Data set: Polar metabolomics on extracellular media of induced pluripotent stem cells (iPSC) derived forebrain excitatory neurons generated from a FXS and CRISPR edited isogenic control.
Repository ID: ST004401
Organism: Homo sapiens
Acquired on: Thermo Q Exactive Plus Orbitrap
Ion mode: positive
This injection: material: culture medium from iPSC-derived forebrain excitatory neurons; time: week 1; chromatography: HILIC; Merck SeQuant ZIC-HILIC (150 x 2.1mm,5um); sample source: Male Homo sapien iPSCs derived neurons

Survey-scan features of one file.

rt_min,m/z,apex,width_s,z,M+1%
12.28,275.175,2.4e4,19,-,-
12.28,235.180,1.9e4,15,-,-
12.28,182.118,1.8e4,15,-,-
12.30,100.112,4.1e5,52,-,-
12.30,74.099,8.8e4,25,-,-
12.30,118.091,7.9e4,25,-,-
12.30,162.929,7.0e4,78,-,-
12.30,171.138,3.2e4,115,-,-
12.30,128.143,2.6e4,35,-,-
12.30,118.099,2.4e4,19,-,-
12.30,324.216,2.0e4,17,-,-
12.33,239.932,4.9e4,74,-,-
12.33,149.082,2.3e4,17,-,-
12.33,200.041,1.8e4,17,-,-
12.33,340.268,1.8e4,16,-,-
12.35,155.982,6.4e4,80,-,-
12.35,211.952,2.8e4,12,-,-
12.35,105.074,2.3e4,13,-,-
12.35,123.081,2.3e4,29,-,-
12.35,175.131,1.9e4,17,-,-
12.38,124.041,1.6e5,12,-,-
12.38,144.927,5.0e4,80,-,-
12.38,220.919,4.2e4,73,-,-
12.38,170.081,2.8e4,22,-,-
12.38,168.946,2.6e4,39,-,-
12.40,212.033,3.0e4,70,-,-
12.40,103.055,2.8e4,7,-,-
12.40,204.066,2.6e4,13,-,-
12.40,113.060,2.3e4,23,-,-
12.40,75.103,2.3e4,32,-,-
12.40,174.112,2.1e4,17,-,-
12.43,130.086,4.3e5,6,-,-
12.43,104.037,2.9e4,42,-,-
12.43,132.113,1.9e4,12,-,-
12.45,126.103,2.9e4,58,-,-
12.45,291.640,2.4e4,12,-,-
12.47,131.086,4.2e5,334,-,-
12.47,74.061,2.3e5,96,-,-
12.47,87.045,2.3e4,9,-,-
12.47,240.108,2.2e4,19,-,-
12.47,112.089,1.8e4,13,-,-
12.50,232.040,3.0e4,54,-,-
12.50,261.088,2.7e4,9,-,-
12.50,81.070,2.5e4,48,-,-
12.50,181.097,2.1e4,35,-,-
12.50,290.034,2.1e4,13,-,-
12.52,137.071,4.6e5,7,-,-
12.52,124.004,1.7e4,17,-,-
12.55,273.142,9.1e4,17,-,-
12.55,118.091,7.5e4,61,-,-
12.55,286.237,3.1e4,16,-,-
12.55,186.149,2.4e4,28,-,-
12.57,95.061,4.4e5,17,-,-
12.57,203.223,1.1e5,152,-,-
12.57,291.024,3.1e4,7,-,-
12.57,156.150,3.0e4,38,-,-
12.59,234.133,2.0e5,22,1,15
12.59,216.123,5.6e4,19,-,-
12.59,107.049,2.3e4,42,-,-
12.59,229.235,2.0e4,13,-,-
12.62,198.112,1.8e5,27,1,11
12.62,215.139,1.7e5,20,-,-
12.62,214.099,1.0e5,36,-,-
12.62,231.069,8.9e4,35,-,-
12.62,252.157,4.3e4,19,-,-
12.62,283.043,3.5e4,30,-,-
12.62,162.076,2.6e4,10,-,-
12.62,148.087,2.6e4,19,-,-
12.62,211.109,2.1e4,19,-,-
12.62,267.065,2.1e4,12,-,-
12.64,130.081,7.1e4,9,-,-
12.64,267.059,4.9e4,33,-,-
12.64,289.041,4.5e4,35,-,-
12.64,417.376,3.3e4,83,-,-
12.64,195.113,3.0e4,7,-,-
12.67,209.075,2.1e5,33,-,-
12.67,225.052,9.2e4,35,-,-
12.67,251.135,8.9e4,25,-,-
12.67,311.035,6.4e4,22,-,-
12.67,413.212,4.4e4,9,-,-
12.67,340.190,3.6e4,14,-,-
12.67,289.053,3.2e4,17,-,-
12.67,373.321,2.4e4,29,-,-
12.67,228.170,2.3e4,10,-,-
12.69,131.086,4.3e5,16,1,11
12.69,169.095,4.0e5,19,-,-
12.69,147.106,1.3e5,10,-,-
12.69,130.081,9.9e4,17,-,-
12.69,162.097,4.5e4,14,-,-
12.69,521.234,3.9e4,13,-,-
12.69,211.072,3.8e4,29,-,-
12.69,171.138,3.6e4,26,-,-
12.69,451.124,3.4e4,14,-,-
12.69,257.147,3.4e4,16,-,-
12.69,283.036,3.2e4,22,-,-
12.69,113.060,2.6e4,27,-,-
12.71,153.133,2.8e5,17,-,-
12.71,315.187,2.0e5,17,1,24
12.71,359.164,1.1e5,20,-,-
12.71,212.084,9.5e4,26,-,-
12.71,140.068,8.5e4,30,-,-
12.71,212.087,6.5e4,30,-,-
12.71,505.257,5.5e4,14,-,-
12.71,435.146,4.9e4,23,-,-
12.71,263.146,2.8e4,14,-,-
12.74,250.051,4.2e5,27,1,10
12.74,136.106,2.2e5,17,-,-
12.74,337.169,1.8e5,17,1,24
12.74,226.086,1.8e5,27,-,-
12.74,331.165,1.4e5,17,-,-
12.74,423.182,1.2e5,19,-,-
12.74,267.113,8.7e4,30,-,-
12.74,265.139,8.3e4,30,-,-
12.74,182.085,5.9e4,29,-,-
12.74,266.079,5.2e4,35,-,-
12.74,413.164,4.0e4,20,-,-
12.74,216.066,3.2e4,54,-,-
12.74,134.081,3.2e4,43,-,-
12.74,220.040,2.7e4,10,-,-
12.74,116.127,2.6e4,7,-,-
12.74,131.120,2.6e4,7,-,-
12.76,95.061,4.2e5,13,-,-
12.76,70.066,3.3e5,20,-,-
12.76,89.098,1.1e5,17,-,-
12.76,112.076,1.1e5,29,-,-
12.76,212.106,1.0e5,30,-,-
12.76,82.066,7.5e4,30,-,-
12.76,212.104,6.8e4,25,-,-
12.76,244.097,5.3e4,22,-,-
12.76,85.078,3.2e4,10,-,-
12.76,499.254,3.1e4,10,-,-
12.76,185.069,3.1e4,10,-,-
12.76,364.220,2.8e4,14,-,-
12.79,353.147,8.2e4,22,-,-
12.79,147.104,5.8e4,12,-,-
12.79,212.081,3.9e4,22,-,-
12.79,147.096,3.7e4,9,-,-
12.79,399.156,3.4e4,14,-,-
12.79,149.071,3.0e4,141,-,-
12.79,429.142,3.0e4,16,-,-
12.79,349.138,2.8e4,14,-,-
12.79,179.118,2.5e4,27,-,-
12.79,96.056,2.0e4,14,-,-
12.79,114.094,2.0e4,10,-,-
12.81,210.109,1.7e5,30,-,-
12.81,130.106,5.9e4,20,-,-
12.81,284.077,5.5e4,32,-,-
12.81,393.139,3.7e4,20,-,-
12.81,210.075,3.3e4,23,-,-
12.81,305.018,2.5e4,20,-,-
12.84,228.119,4.4e4,12,-,-
12.84,147.055,3.8e4,13,-,-
12.84,402.164,3.4e4,19,-,-
12.84,398.265,3.1e4,46,-,-
12.84,324.217,2.8e4,20,-,-
12.84,131.092,2.7e4,14,-,-
12.84,170.092,2.4e4,10,-,-
12.84,110.074,2.1e4,17,-,-
12.86,128.071,4.7e5,19,1,10
12.86,249.067,1.0e5,36,-,-
12.86,365.105,4.6e4,38,-,-
12.86,331.016,3.8e4,38,-,-
12.86,377.162,3.6e4,25,-,-
12.86,220.925,3.4e4,22,-,-
12.86,600.283,3.0e4,13,-,-
12.86,227.102,2.8e4,14,-,-
12.86,112.059,2.3e4,9,-,-
12.86,147.065,2.3e4,7,-,-
12.88,445.165,4.7e4,17,-,-
12.88,105.070,3.8e4,7,-,-
12.88,291.024,3.4e4,17,-,-
12.88,202.107,2.7e4,13,-,-
12.88,120.093,2.0e4,12,-,-
12.91,147.984,5.3e4,71,-,-
12.91,117.139,2.5e4,10,-,-
12.91,146.977,2.3e4,26,-,-
12.91,146.983,2.3e4,13,-,-
12.93,118.083,6.4e4,13,-,-
12.93,147.077,4.3e4,22,-,-
12.93,103.055,3.5e4,26,-,-
12.93,213.123,3.3e4,33,-,-
12.93,170.081,3.2e4,13,-,-
12.93,306.218,2.8e4,26,-,-
12.93,159.100,2.5e4,10,-,-
12.96,265.045,3.9e4,32,-,-
12.96,156.981,3.5e4,10,-,-
12.96,165.102,3.3e4,25,-,-
12.96,150.091,3.1e4,51,-,-
12.98,120.091,5.1e4,27,-,-
12.98,203.184,2.8e4,17,-,-
12.98,235.180,2.4e4,10,-,-
13.00,234.149,2.8e4,16,-,-
13.00,221.074,2.8e4,25,-,-
13.03,154.098,2.8e4,30,-,-
13.03,116.002,2.6e4,14,-,-
13.03,291.068,2.4e4,13,-,-
13.05,188.129,3.0e4,22,-,-
13.05,311.269,2.3e4,10,-,-
13.08,83.061,2.5e5,6,-,-
13.08,242.175,2.8e4,26,-,-
